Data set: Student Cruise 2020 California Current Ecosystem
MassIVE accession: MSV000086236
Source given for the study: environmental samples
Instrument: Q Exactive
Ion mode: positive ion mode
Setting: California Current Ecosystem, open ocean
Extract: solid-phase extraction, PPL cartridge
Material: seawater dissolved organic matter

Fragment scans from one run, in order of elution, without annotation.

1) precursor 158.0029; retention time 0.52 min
78.9977(22)
97.0081(58)
106.9923(92)
111.9686(1)
125.0027(100)
130.0080(1)
158.0029(3)

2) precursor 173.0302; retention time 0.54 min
80.9932(2)
97.0081(4)
99.0038(15)
100.1126(6)
104.0091(3)
109.9591(2)
110.9625(2)
116.0709(1)
122.0195(78)
128.0194(1)
128.1435(4)
131.9061(6)
132.0038(38)
144.0657(2)
149.9406(2)
149.9622(1)
150.0143(100)

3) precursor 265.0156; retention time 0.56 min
90.9772(1)
102.0553(2)
134.9989(3)
144.0656(9)
172.9781(2)
173.0925(3)
182.9630(2)
185.0918(1)
190.9889(9)
196.9614(3)
200.9731(23)
203.1027(16)
218.9838(100)
223.9896(2)
231.9336(1)
241.9183(2)
242.0000(9)
259.9295(2)

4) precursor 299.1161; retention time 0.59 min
79.0218(4)
80.9485(100)
82.9455(8)
85.0291(6)
97.0286(3)
107.0861(3)
124.8976(5)
126.8961(3)
127.0389(3)
138.9066(5)
164.9206(9)
180.8934(34)
182.8915(6)
199.9961(3)
235.0352(3)
238.8539(3)
238.9680(4)
299.1161(21)

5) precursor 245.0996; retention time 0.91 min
83.0498(1)
85.0292(1)
97.0291(1)
109.0652(1)
111.0445(1)
116.0706(1)
121.0648(1)
126.0554(1)
138.0547(1)
140.1076(1)
144.0657(2)
146.0816(1)
168.0651(1)
185.0944(1)
186.1032(1)
212.0949(2)
227.1180(2)
245.0998(100)

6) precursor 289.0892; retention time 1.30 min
82.0656(1)
83.0500(1)
85.0294(1)
90.9772(1)
99.0447(1)
109.0647(1)
110.0600(1)
121.0656(1)
123.0813(1)
127.0388(2)
134.8900(1)
151.0753(1)
167.0824(1)
211.1125(1)
229.0971(1)
272.1288(1)
285.3266(1)
289.0899(100)

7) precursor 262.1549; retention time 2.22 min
75.0448(8)
83.0499(15)
97.0765(51)
110.0605(6)
111.0443(13)
115.0867(6)
118.0867(6)
121.0650(92)
128.0709(13)
130.0650(10)
159.0680(8)
170.0811(7)
177.1025(8)
188.0918(7)
201.1022(9)
219.1128(100)
244.0972(6)
244.1340(14)

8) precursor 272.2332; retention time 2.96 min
83.0861(1)
100.1125(50)
209.1649(27)
227.1755(100)

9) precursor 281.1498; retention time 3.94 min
84.0452(6)
84.0815(8)
119.0857(8)
120.0811(67)
124.0760(8)
135.0807(9)
147.1169(10)
175.1119(9)
180.1020(74)
192.1384(9)
218.1171(8)
221.1298(17)
236.1281(19)
246.1127(8)
249.1246(21)
263.1395(20)
264.1229(22)
281.1476(100)

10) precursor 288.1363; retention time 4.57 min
82.0656(7)
91.0546(8)
93.0702(8)
100.0762(12)
107.0860(8)
118.0865(6)
179.0702(6)
193.0857(6)
225.1120(7)
235.0972(6)
235.1331(9)
239.0919(6)
247.0713(11)
253.1070(11)
253.1440(14)
270.1162(6)
271.1158(8)
288.1342(100)

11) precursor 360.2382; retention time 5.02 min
81.0706(11)
93.0705(16)
102.0555(100)
105.0703(12)
107.0860(13)
110.0273(14)
119.0859(12)
120.0658(34)
123.0810(9)
133.1016(11)
145.1012(12)
147.1170(10)
159.1169(12)
189.1272(10)
191.1076(10)
205.1217(9)
233.1174(16)
342.2275(25)

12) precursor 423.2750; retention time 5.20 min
80.0551(11)
87.0446(12)
89.0603(100)
102.0681(11)
109.0653(3)
124.0814(6)
131.0706(4)
133.0861(59)
146.0941(4)
155.0992(6)
164.1043(3)
177.1123(22)
199.1260(7)
221.1382(6)
283.1751(4)
388.1833(3)
405.2070(3)
406.1546(3)

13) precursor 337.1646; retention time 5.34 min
105.0702(37)
107.0860(36)
121.1014(44)
124.0758(37)
145.1014(42)
157.1012(46)
164.0708(43)
171.1166(43)
213.1270(40)
217.1210(38)
231.1369(39)
255.1385(46)
259.1347(47)
273.1494(69)
301.1440(79)
305.1493(76)
319.1571(100)
320.1511(81)

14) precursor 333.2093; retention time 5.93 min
81.0705(53)
93.0705(48)
95.0497(48)
95.0860(62)
105.0703(74)
107.0861(52)
119.0859(59)
164.0705(49)
231.1166(48)
255.1387(51)
259.1074(64)
269.1544(52)
287.1651(59)
291.1343(63)
297.1492(58)
301.1184(96)
301.1544(51)
315.1604(100)

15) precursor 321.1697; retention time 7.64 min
84.0814(24)
107.0859(27)
119.0860(26)
159.1171(23)
173.0965(23)
173.1327(24)
187.1119(27)
201.1281(25)
215.1430(27)
229.1219(25)
243.1378(52)
257.1533(33)
261.1489(37)
275.1638(32)
285.1481(27)
303.1584(57)
303.1951(25)
321.1685(100)

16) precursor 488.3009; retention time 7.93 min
81.0705(4)
82.0657(2)
91.0548(3)
93.0704(7)
95.0497(4)
95.0862(3)
110.0968(95)
121.0651(5)
135.0804(2)
150.1278(9)
151.0753(3)
244.1700(2)
330.2426(3)
414.3005(15)
452.2794(4)
460.3066(2)
470.2900(71)
488.2989(100)

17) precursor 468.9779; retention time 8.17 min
117.0701(1)
131.0494(1)
145.0650(1)
146.0727(2)
168.0053(1)
169.0133(15)
174.0677(30)
175.0755(9)
186.0159(3)
208.0365(1)
209.0440(1)
300.9722(2)
324.0622(1)
326.9511(2)
327.0495(1)
341.0657(1)
342.0732(1)
468.9782(100)

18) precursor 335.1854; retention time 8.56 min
93.0704(45)
107.0861(39)
119.0857(39)
121.0651(84)
157.1013(39)
159.1167(51)
187.1120(37)
197.1320(36)
243.1384(40)
257.1537(56)
275.1642(45)
285.1487(55)
303.1592(67)
316.2276(85)
316.7290(100)
317.1748(64)
317.2319(41)
335.1834(80)

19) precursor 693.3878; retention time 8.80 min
91.0548(1)
93.0705(3)
110.0968(2)
112.1125(1)
121.0651(5)
128.1073(2)
156.1021(100)
244.1546(1)
466.2956(2)
595.4116(4)
639.4006(6)
657.4111(10)
693.3875(12)

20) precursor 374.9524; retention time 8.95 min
81.0706(2)
95.0860(1)
105.0703(2)
133.1016(1)
165.0545(2)
173.0966(2)
220.9835(27)
222.9814(28)
255.1385(2)
297.1483(2)
301.8997(100)
315.1592(2)
332.9420(2)
343.1540(2)
343.9101(2)
357.1704(1)
357.2061(2)
374.9529(7)

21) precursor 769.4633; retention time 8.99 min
93.0690(1)
95.0482(1)
98.0954(1)
112.1109(1)
131.0841(1)
145.1013(1)
230.1908(1)
248.1998(1)
254.1906(1)
387.2627(1)
637.4002(1)
655.4111(2)
673.4209(5)
691.4318(13)
709.4424(34)
727.4523(1)
751.4535(3)
769.4638(100)

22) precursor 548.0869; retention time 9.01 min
81.0705(15)
84.0815(13)
93.0704(14)
95.0497(14)
95.0862(15)
96.0814(19)
97.0652(12)
105.0704(13)
107.0858(13)
109.0652(13)
119.0860(12)
121.1018(13)
171.1172(12)
173.0967(12)
258.1256(13)
372.1489(13)
510.3547(12)
548.0854(100)

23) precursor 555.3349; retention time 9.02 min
93.0688(2)
95.0482(2)
105.0682(2)
107.0839(3)
109.0636(2)
121.0999(1)
133.0992(2)
135.0791(2)
159.1156(1)
161.0936(2)
214.1592(11)
229.1825(7)
256.2056(5)
324.2692(4)
475.3687(100)
511.3428(8)
519.3584(17)
555.3358(43)

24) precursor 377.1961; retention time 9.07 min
93.0705(39)
95.0861(45)
107.0861(42)
119.0859(38)
133.1013(40)
135.0807(38)
145.1010(39)
157.1016(43)
159.1170(39)
257.1528(44)
281.1540(45)
285.1494(44)
299.1645(68)
317.1726(41)
327.1594(58)
345.1724(62)
359.1850(51)
377.1927(100)

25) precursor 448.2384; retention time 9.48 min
81.0705(11)
93.0704(8)
95.0497(8)
95.0860(7)
105.0704(8)
107.0859(10)
109.0653(9)
109.1014(8)
119.0858(9)
123.0810(7)
133.1013(8)
135.0803(8)
161.0960(7)
318.1389(7)
399.1759(9)
413.2401(11)
431.1963(9)
448.2374(100)

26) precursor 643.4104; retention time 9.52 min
81.0706(14)
93.0705(15)
95.0499(10)
95.0860(9)
105.0704(13)
109.0651(9)
109.1017(9)
119.0861(13)
121.0656(10)
121.1016(14)
133.1018(12)
145.1013(12)
147.0807(9)
149.0964(11)
192.1389(17)
428.3016(10)
625.4013(11)
643.4181(100)

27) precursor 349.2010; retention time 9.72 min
81.0705(30)
91.0548(24)
93.0704(29)
95.0860(27)
105.0703(25)
119.0857(36)
121.1014(25)
131.0857(35)
133.1013(32)
145.1012(43)
159.1169(34)
173.1326(42)
213.1639(26)
215.1794(78)
229.1950(39)
239.1794(45)
257.1903(70)
349.1991(100)

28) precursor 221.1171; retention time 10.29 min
85.0290(100)
95.0860(24)
105.0702(31)
119.0857(36)
121.1012(25)
133.1013(41)
137.0599(31)
137.0960(25)
139.0755(32)
147.1170(48)
151.1116(23)
153.0911(27)
161.0961(57)
161.1326(58)
165.0546(35)
165.0910(41)
175.1118(79)
221.1162(90)

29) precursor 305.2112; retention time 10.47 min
81.0706(43)
95.0861(48)
107.0861(38)
121.1014(32)
133.1017(36)
135.0810(33)
137.0599(54)
145.1015(33)
159.1174(35)
171.1168(39)
203.1435(43)
227.1797(35)
231.1386(44)
245.1904(64)
273.1492(47)
273.1853(100)
287.2010(37)
305.2145(95)

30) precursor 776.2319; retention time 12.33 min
91.0579(73)
149.0450(18)
167.0555(26)
223.0637(32)
225.0430(31)
268.9785(17)
281.0511(14)
283.0304(8)
285.0096(63)
297.0820(8)
299.0617(94)
303.0202(12)
344.9767(8)
355.0699(100)
359.0284(60)
371.1013(27)
373.0805(13)
429.0890(23)

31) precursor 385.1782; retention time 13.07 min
90.9772(100)
91.9489(5)
92.9456(3)
101.8767(3)
109.1016(4)
121.9239(4)
201.0914(5)
236.9077(10)
268.2635(16)
385.1772(14)
